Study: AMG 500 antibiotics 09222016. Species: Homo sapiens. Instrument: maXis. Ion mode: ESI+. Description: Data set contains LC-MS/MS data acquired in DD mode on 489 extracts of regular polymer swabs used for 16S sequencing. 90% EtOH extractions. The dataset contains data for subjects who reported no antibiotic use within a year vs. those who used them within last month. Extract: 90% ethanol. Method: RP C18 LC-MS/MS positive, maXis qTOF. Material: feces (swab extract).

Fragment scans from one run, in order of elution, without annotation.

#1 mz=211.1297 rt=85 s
peak 95.0860 I=19
peak 113.9675 I=22
peak 125.9865 I=11
peak 133.0894 I=10
peak 149.0245 I=100
peak 149.1248 I=15
peak 175.0729 I=10
peak 175.0976 I=6
peak 181.9510 I=10
peak 193.9888 I=16
peak 195.1479 I=19
peak 211.1328 I=27

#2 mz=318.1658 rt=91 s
peak 80.0526 I=10
peak 107.0530 I=9
peak 109.0680 I=8
peak 124.0826 I=7
peak 133.0857 I=11
peak 144.0812 I=8
peak 147.9185 I=6
peak 149.9799 I=6
peak 192.9521 I=6
peak 205.0328 I=6
peak 225.0805 I=10
peak 257.0190 I=7
peak 287.1488 I=6
peak 318.1653 I=100

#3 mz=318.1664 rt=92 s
peak 81.0713 I=10
peak 83.0868 I=9
peak 89.0589 I=15
peak 143.0393 I=9
peak 166.0090 I=8
peak 176.9453 I=13
peak 179.9830 I=10
peak 187.0855 I=8
peak 211.1511 I=9
peak 219.0582 I=9
peak 273.1667 I=10
peak 294.9029 I=10
peak 316.1722 I=9
peak 318.1658 I=100

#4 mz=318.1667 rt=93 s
peak 89.0605 I=10
peak 93.0710 I=9
peak 138.0298 I=7
peak 141.9554 I=12
peak 157.9784 I=7
peak 167.0176 I=6
peak 177.1157 I=6
peak 197.0259 I=6
peak 214.0859 I=6
peak 222.9137 I=6
peak 250.9379 I=7
peak 296.8530 I=6
peak 305.9070 I=6
peak 318.1668 I=100

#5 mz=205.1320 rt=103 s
peak 130.9429 I=9
peak 135.9442 I=10
peak 162.9653 I=7
peak 178.1222 I=25
peak 181.9563 I=11
peak 186.9546 I=9
peak 205.1295 I=100

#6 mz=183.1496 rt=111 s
peak 97.9693 I=63
peak 113.9655 I=67
peak 115.9775 I=21
peak 117.9817 I=13
peak 128.9939 I=10
peak 131.9771 I=62
peak 133.9569 I=9
peak 136.0792 I=16
peak 136.9521 I=13
peak 141.9610 I=24
peak 156.1388 I=100
peak 159.9689 I=69
peak 177.9806 I=50
peak 183.1482 I=57

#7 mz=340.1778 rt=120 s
peak 89.0604 I=13
peak 133.0842 I=21
peak 140.0584 I=17
peak 164.0294 I=19
peak 201.9745 I=13
peak 207.0512 I=16
peak 214.1365 I=16
peak 221.1401 I=15
peak 229.0564 I=14
peak 238.0318 I=15
peak 269.8804 I=14
peak 315.8905 I=15
peak 321.0184 I=14
peak 340.1825 I=100

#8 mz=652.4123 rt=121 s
peak 87.0470 I=25
peak 89.0596 I=48
peak 133.0862 I=82
peak 134.0879 I=23
peak 153.0902 I=20
peak 161.1233 I=22
peak 177.1137 I=84
peak 221.1445 I=27
peak 310.1865 I=22
peak 327.1977 I=21
peak 490.0015 I=20
peak 635.3948 I=91
peak 636.3819 I=67
peak 652.4108 I=100

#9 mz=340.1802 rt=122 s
peak 124.0657 I=9
peak 143.1219 I=7
peak 178.1155 I=8
peak 238.0995 I=8
peak 249.0583 I=8
peak 255.1207 I=8
peak 257.9998 I=8
peak 269.1928 I=8
peak 275.8978 I=7
peak 289.0366 I=7
peak 292.8514 I=9
peak 338.1363 I=11
peak 338.2112 I=7
peak 340.1783 I=100

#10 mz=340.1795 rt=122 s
peak 133.0876 I=5
peak 136.0739 I=7
peak 168.9303 I=6
peak 176.0880 I=6
peak 181.0376 I=5
peak 186.0210 I=6
peak 201.9884 I=6
peak 250.0121 I=5
peak 251.0457 I=6
peak 279.1429 I=7
peak 284.0224 I=6
peak 338.1727 I=7
peak 338.1946 I=6
peak 340.1787 I=100

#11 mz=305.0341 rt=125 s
peak 135.9562 I=15
peak 169.9658 I=13
peak 196.9933 I=19
peak 197.9980 I=16
peak 202.9853 I=15
peak 220.9879 I=21
peak 236.0128 I=12
peak 263.0259 I=12
peak 282.0220 I=19
peak 282.9178 I=20
peak 283.0265 I=100
peak 284.0320 I=17
peak 289.0419 I=12
peak 301.0463 I=11

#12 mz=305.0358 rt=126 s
peak 121.1037 I=16
peak 123.0897 I=15
peak 235.0013 I=18
peak 249.9879 I=20
peak 265.0157 I=28
peak 271.7929 I=18
peak 280.8672 I=16
peak 281.0494 I=14
peak 281.8671 I=14
peak 281.9113 I=16
peak 282.0168 I=37
peak 283.0203 I=100
peak 300.0286 I=35
peak 301.0453 I=16

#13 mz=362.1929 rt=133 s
peak 89.0592 I=8
peak 122.0665 I=3
peak 133.0881 I=7
peak 144.0791 I=6
peak 148.0606 I=3
peak 166.0923 I=3
peak 177.1114 I=3
peak 219.1184 I=4
peak 325.0904 I=3
peak 327.1850 I=4
peak 359.6903 I=5
peak 360.1877 I=3
peak 360.2460 I=3
peak 362.1936 I=100

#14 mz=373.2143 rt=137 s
peak 89.0603 I=100
peak 103.0754 I=11
peak 133.0861 I=51
peak 166.0893 I=39
peak 177.1116 I=30
peak 188.1077 I=12
peak 240.8785 I=15
peak 243.0380 I=11
peak 267.8616 I=10
peak 311.1805 I=10
peak 312.1293 I=12
peak 326.1653 I=12
peak 342.3609 I=11
peak 343.1121 I=11

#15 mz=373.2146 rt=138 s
peak 89.0603 I=100
peak 124.0828 I=21
peak 133.0861 I=85
peak 145.0816 I=14
peak 146.0884 I=14
peak 164.1052 I=22
peak 172.0988 I=15
peak 177.1137 I=32
peak 189.1084 I=18
peak 221.1370 I=38
peak 221.1656 I=14
peak 239.1503 I=15
peak 289.2177 I=14
peak 331.1716 I=17

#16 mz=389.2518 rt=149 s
peak 89.0591 I=4
peak 126.0904 I=3
peak 149.0292 I=3
peak 165.0067 I=3
peak 186.0966 I=3
peak 193.0506 I=3
peak 215.0644 I=3
peak 216.0866 I=3
peak 263.1472 I=3
peak 360.1779 I=3
peak 387.1331 I=3
peak 387.1650 I=3
peak 387.2361 I=15
peak 389.2503 I=100

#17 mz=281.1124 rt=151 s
peak 95.0881 I=54
peak 99.0468 I=40
peak 107.0525 I=53
peak 121.0880 I=45
peak 131.0723 I=57
peak 133.0671 I=100
peak 145.0182 I=68
peak 145.0696 I=39
peak 196.0408 I=38
peak 197.1267 I=50
peak 206.0833 I=38
peak 227.0852 I=49
peak 279.0910 I=43
peak 279.1763 I=62

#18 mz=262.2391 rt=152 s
peak 80.0593 I=4
peak 86.0997 I=2
peak 120.9781 I=3
peak 137.0545 I=3
peak 164.0716 I=2
peak 175.1045 I=3
peak 181.0360 I=4
peak 199.0729 I=3
peak 200.2034 I=26
peak 227.1082 I=3
peak 228.0611 I=3
peak 233.0448 I=3
peak 241.9112 I=3
peak 262.2410 I=100

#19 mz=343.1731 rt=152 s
peak 119.0936 I=7
peak 149.1016 I=7
peak 157.0776 I=6
peak 163.0785 I=10
peak 179.0581 I=6
peak 212.0734 I=6
peak 277.0973 I=6
peak 281.1691 I=7
peak 297.0954 I=6
peak 299.0689 I=8
peak 333.1320 I=7
peak 341.1310 I=8
peak 341.1528 I=7
peak 343.1721 I=100

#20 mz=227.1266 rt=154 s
peak 107.9550 I=18
peak 118.9707 I=10
peak 120.9795 I=5
peak 142.9597 I=8
peak 144.0267 I=10
peak 181.9505 I=10
peak 204.9641 I=12
peak 208.1151 I=12
peak 227.1251 I=100

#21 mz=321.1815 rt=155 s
peak 83.0861 I=19
peak 108.0818 I=37
peak 126.0930 I=35
peak 136.0770 I=35
peak 150.0917 I=62
peak 168.1027 I=100
peak 178.0865 I=66
peak 196.0977 I=57
peak 275.1769 I=66
peak 276.1780 I=9
peak 293.1869 I=36
peak 303.1714 I=87
peak 304.1735 I=16
peak 321.1792 I=52

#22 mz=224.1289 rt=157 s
peak 87.0447 I=7
peak 135.0911 I=9
peak 137.0959 I=6
peak 150.0912 I=6
peak 152.1071 I=15
peak 194.0831 I=5
peak 203.0863 I=6
peak 204.1260 I=4
peak 224.1272 I=100

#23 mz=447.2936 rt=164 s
peak 80.0561 I=7
peak 133.0862 I=5
peak 144.0619 I=5
peak 201.0565 I=7
peak 213.0935 I=6
peak 267.0730 I=8
peak 269.1193 I=5
peak 297.1329 I=4
peak 410.1331 I=4
peak 428.1361 I=58
peak 429.1326 I=17
peak 445.1593 I=8
peak 445.2830 I=14
peak 447.2924 I=100

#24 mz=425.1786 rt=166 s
peak 105.0722 I=33
peak 130.0648 I=26
peak 131.0855 I=42
peak 133.0925 I=33
peak 156.0753 I=37
peak 215.1271 I=42
peak 231.1754 I=22
peak 266.1235 I=31
peak 284.0952 I=30
peak 365.1518 I=24
peak 373.6885 I=23
peak 391.2364 I=22
peak 423.1975 I=39
peak 425.1828 I=100

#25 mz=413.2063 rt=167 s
peak 121.0289 I=100
peak 122.0308 I=12
peak 145.0311 I=13
peak 150.0900 I=15
peak 168.1048 I=19
peak 169.1071 I=14
peak 175.1173 I=23
peak 177.0591 I=15
peak 275.1760 I=33
peak 293.1874 I=35
peak 305.1491 I=31
peak 351.1433 I=14
peak 400.1554 I=12
peak 411.2311 I=13

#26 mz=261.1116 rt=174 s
peak 87.0516 I=16
peak 88.0800 I=14
peak 122.1119 I=13
peak 136.0724 I=10
peak 173.1315 I=5
peak 187.1219 I=13
peak 191.1096 I=5
peak 216.0361 I=13
peak 261.1105 I=100

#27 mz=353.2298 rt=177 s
peak 81.0684 I=4
peak 105.0409 I=3
peak 112.0345 I=3
peak 212.2074 I=3
peak 265.1871 I=3
peak 278.2247 I=2
peak 293.1331 I=3
peak 294.2423 I=6
peak 301.2318 I=3
peak 308.1819 I=2
peak 309.1014 I=3
peak 317.2066 I=3
peak 351.2177 I=12
peak 353.2296 I=100

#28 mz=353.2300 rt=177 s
peak 96.0645 I=2
peak 135.1149 I=4
peak 143.0656 I=2
peak 144.0521 I=2
peak 149.0986 I=3
peak 193.1153 I=2
peak 252.1236 I=2
peak 293.1363 I=9
peak 294.2469 I=5
peak 333.1969 I=2
peak 334.2394 I=2
peak 351.1659 I=3
peak 351.2111 I=16
peak 353.2291 I=100

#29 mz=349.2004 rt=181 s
peak 89.0633 I=9
peak 95.0922 I=7
peak 119.0790 I=8
peak 149.1354 I=11
peak 163.1111 I=7
peak 168.0934 I=6
peak 214.1145 I=8
peak 218.8432 I=8
peak 225.1107 I=8
peak 233.1910 I=9
peak 267.1651 I=7
peak 293.2384 I=8
peak 325.6690 I=7
peak 349.2001 I=100

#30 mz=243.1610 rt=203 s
peak 81.0716 I=31
peak 84.0890 I=8
peak 123.1178 I=100
peak 124.1198 I=10
peak 211.0604 I=6
